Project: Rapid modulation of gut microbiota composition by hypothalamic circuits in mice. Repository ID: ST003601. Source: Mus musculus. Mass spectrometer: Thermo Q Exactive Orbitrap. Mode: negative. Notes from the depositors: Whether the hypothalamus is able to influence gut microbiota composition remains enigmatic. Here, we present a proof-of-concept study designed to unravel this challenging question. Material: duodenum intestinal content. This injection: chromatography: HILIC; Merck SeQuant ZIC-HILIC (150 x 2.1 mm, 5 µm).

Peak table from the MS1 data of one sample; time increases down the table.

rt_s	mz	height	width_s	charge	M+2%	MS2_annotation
81	129.057	4.8e7	10	-	-
81	172.099	1.4e7	13	-	-
81	131.073	9.8e6	13	-	-
81	158.083	4.8e6	13	-	-
81	187.098	1.8e6	13	-	-
81	124.956	1.8e6	23	-	-
84	91.004	7.9e7	33	-	-
84	103.041	4.0e6	10	-	-
84	145.052	1.4e6	13	-	-
87	465.305	2.1e7	10	-	-
87	222.027	1.8e7	20	-	-
87	190.055	9.7e6	13	-	-
87	451.270	4.0e6	13	-	-	C25H39O7-
87	202.109	2.8e6	13	-	-
87	405.265	1.5e6	23	-	-
90	112.987	1.4e8	13	1	-
90	135.972	2.6e7	16	1	4
90	206.013	1.0e7	10	-	-
90	68.996	7.6e6	13	-	-
90	453.286	5.1e6	13	1	-
90	89.023	3.8e6	16	-	-
90	230.997	1.9e6	13	-	-
90	86.000	1.7e6	66	-	-
90	178.052	1.4e6	16	-	-
90	407.280	1.4e6	10	-	-
90	296.981	1.1e6	20	-	-
94	371.208	2.7e7	10	-	-
94	385.224	2.4e7	10	-	-
94	273.020	8.8e6	20	-	-
94	130.052	7.5e6	10	-	-
94	131.036	5.5e6	13	-	-
94	135.031	5.4e6	16	-	-
94	89.028	1.9e6	13	-	-
94	255.010	1.4e6	20	-	-
94	165.020	1.4e6	16	-	-
94	235.028	1.0e6	10	-	-
97	89.025	2.8e8	20	1	1
97	129.021	2.7e6	20	-	-
97	162.024	2.3e6	16	-	-
97	115.041	2.2e6	13	-	-
97	147.067	1.1e6	13	-	-
100	253.018	9.6e6	13	-	-
100	337.039	5.0e6	13	1	4
100	204.982	3.0e6	16	-	-
100	385.187	1.2e6	10	-	-	C19H29O8-
100	219.015	1.0e6	10	-	-
103	321.044	2.6e7	13	1	4
103	218.104	2.1e7	10	1	-
103	333.008	4.9e6	13	-	-	C15H9O7S-
103	281.099	2.8e6	13	-	-
103	254.080	2.4e6	10	-	-
103	163.026	1.9e6	13	-	-
103	464.302	1.5e6	10	-	-
103	207.052	1.2e6	13	-	-
103	426.196	9.6e5	10	1	-
110	115.005	6.2e6	13	-	-
110	259.130	2.6e6	10	-	-
110	241.120	2.1e6	10	-	-
110	462.286	1.8e6	13	-	-
113	117.021	4.0e8	10	1	1
113	514.284	7.2e6	30	1	3
113	201.089	4.2e6	10	-	-
113	301.015	3.8e6	10	-	-
113	478.263	2.1e6	13	1	-
113	482.294	1.9e6	20	1	-
113	629.335	1.1e6	13	1	-
117	221.013	2.0e7	16	1	3
117	399.039	8.6e6	13	1	-
117	111.021	5.0e6	13	-	-
117	253.018	3.1e6	16	-	-	C11H9O5S-
117	61.988	2.3e6	16	-	-
120	91.004	6.2e7	13	-	-
120	178.881	1.2e6	13	-	-
120	241.972	1.1e6	10	-	-
123	264.018	4.3e7	10	-	-
123	143.000	3.3e7	10	1	1
123	379.052	1.6e7	10	-	-
123	347.026	1.1e7	10	-	-
123	99.010	6.4e6	13	-	-
123	231.992	2.9e6	10	-	-
123	175.026	9.3e5	13	-	-
126	173.010	7.0e7	13	1	1
126	241.013	6.4e7	13	1	32
126	219.015	4.7e7	13	1	1
126	205.036	2.8e7	10	1	-
126	251.041	2.4e7	10	1	-
126	295.067	1.9e7	13	1	-
126	268.031	1.1e7	16	1	2
126	263.041	1.1e7	16	1	2	C9H11O9-
126	112.989	7.1e6	13	1	-
126	129.021	6.5e6	13	-	-
126	145.015	5.0e6	13	1	-
126	208.986	4.2e6	13	1	31
126	111.010	2.6e6	13	-	-
126	323.062	2.4e6	16	1	-
126	319.028	1.9e6	13	1	-
126	236.005	1.8e6	13	-	-
126	75.009	1.3e6	20	-	-
126	281.051	1.3e6	10	-	-
126	332.979	1.2e6	16	-	-
130	91.004	6.9e7	13	-	-
130	126.954	1.0e7	10	-	-
130	161.047	2.3e6	13	-	-	C6H9O5-
133	305.070	1.8e6	13	1	-
133	631.350	1.3e6	30	1	-
136	89.025	4.6e7	30	-	-
136	61.988	2.4e6	33	-	-
136	349.003	1.5e6	13	1	-
140	188.003	2.9e6	13	-	-
140	253.018	1.6e6	13	-	-
140	319.140	1.3e6	13	-	-
143	115.005	4.1e7	13	1	1
143	179.039	8.8e6	13	1	4
143	231.015	8.2e6	10	-	-
143	160.063	5.7e6	13	1	-
143	71.014	2.9e6	13	-	-
143	161.010	1.7e6	13	-	-
143	232.065	1.1e6	13	1	-
143	817.504	1.1e6	13	1	-
146	179.036	1.6e6	10	1	23
150	91.004	7.1e7	33	-	-
150	87.009	4.9e6	10	1	-
153	196.977	7.3e7	16	1	4
153	415.198	1.8e6	17	1	-
153	343.163	1.3e6	13	1	-
156	496.274	2.9e7	33	1	2
156	87.009	1.5e7	17	1	-
156	510.253	7.3e6	13	1	-
156	61.988	7.3e6	10	-	-
156	515.268	4.7e6	13	1	-
156	126.937	3.6e6	13	1	63
156	494.258	3.1e6	20	1	-
156	554.317	2.3e6	13	1	-	C29H48NO7S-
156	159.031	2.0e6	13	-	-
156	319.097	1.8e6	10	-	-
156	80.975	1.6e6	16	-	-
156	226.997	1.6e6	33	1	12
156	217.018	1.3e6	13	-	-
156	197.023	1.2e6	13	-	-
156	133.052	1.1e6	13	-	-
159	392.139	2.7e6	13	1	-
159	187.073	2.4e6	13	-	-
163	464.302	4.6e6	16	1	6	glycocholic acid, C26H43NO6 [M-H]-
166	128.037	1.5e7	16	1	1
166	273.007	7.8e6	20	1	5
166	242.997	1.1e6	20	-	-
169	182.047	3.5e6	20	1	-
172	160.045	1.1e7	16	1	5
176	481.208	3.6e6	13	1	5
176	92.008	1.6e6	13	-	-
176	119.036	1.3e6	13	-	-
179	231.099	3.4e6	16	1	-
182	206.047	2.6e7	13	1	-
182	242.023	3.9e6	13	-	-
182	269.041	2.1e6	13	1	-
182	103.005	1.2e6	10	-	-
182	244.020	1.1e6	13	-	-
186	91.004	7.3e7	33	1	-
195	91.004	7.0e7	29	1	-
198	512.270	2.8e8	16	1	3	C26H42NO7S-
198	126.906	2.3e8	13	-	-
198	110.977	1.0e8	13	1	5
198	172.911	6.4e6	13	-	-
198	103.005	6.1e6	13	1	-
198	135.972	4.4e6	39	-	-
198	165.024	4.2e6	13	1	-
198	61.988	2.5e6	16	-	-
198	128.071	1.1e6	16	-	-
202	196.977	3.3e7	13	1	4
202	512.230	1.9e6	16	1	-
202	246.992	1.8e6	13	-	-
202	333.008	1.4e6	13	-	-
202	512.238	1.1e6	16	-	-
208	510.253	2.4e6	16	1	-
211	188.057	1.2e7	13	1	-
211	89.025	1.2e7	23	-	-
211	496.274	1.1e7	16	1	-
211	498.254	1.2e6	13	1	-
215	146.047	5.4e6	13	1	-
215	195.052	1.9e6	16	1	-
215	185.023	9.4e5	13	-	-
218	128.037	1.2e6	105	-	-
221	146.029	1.5e6	16	-	-
225	89.025	1.2e7	46	-	-
231	61.988	9.2e6	10	-	-
231	254.016	1.5e6	20	1	-
234	61.988	8.5e6	26	-	-
238	91.004	7.3e7	39	1	-
251	498.291	9.1e7	59	1	3
267	91.004	6.9e7	36	1	-
270	512.270	4.9e7	23	1	2	C26H42NO7S-
273	212.003	6.6e6	13	1	-
277	135.033	1.1e7	16	1	-
277	515.268	3.5e6	13	1	-
277	494.258	1.4e6	13	1	-
280	254.982	9.8e6	16	1	4
280	554.317	1.3e6	13	1	-
280	279.996	9.2e5	16	1	8
283	89.025	8.2e6	43	-	-
283	149.996	4.9e6	157	-	-
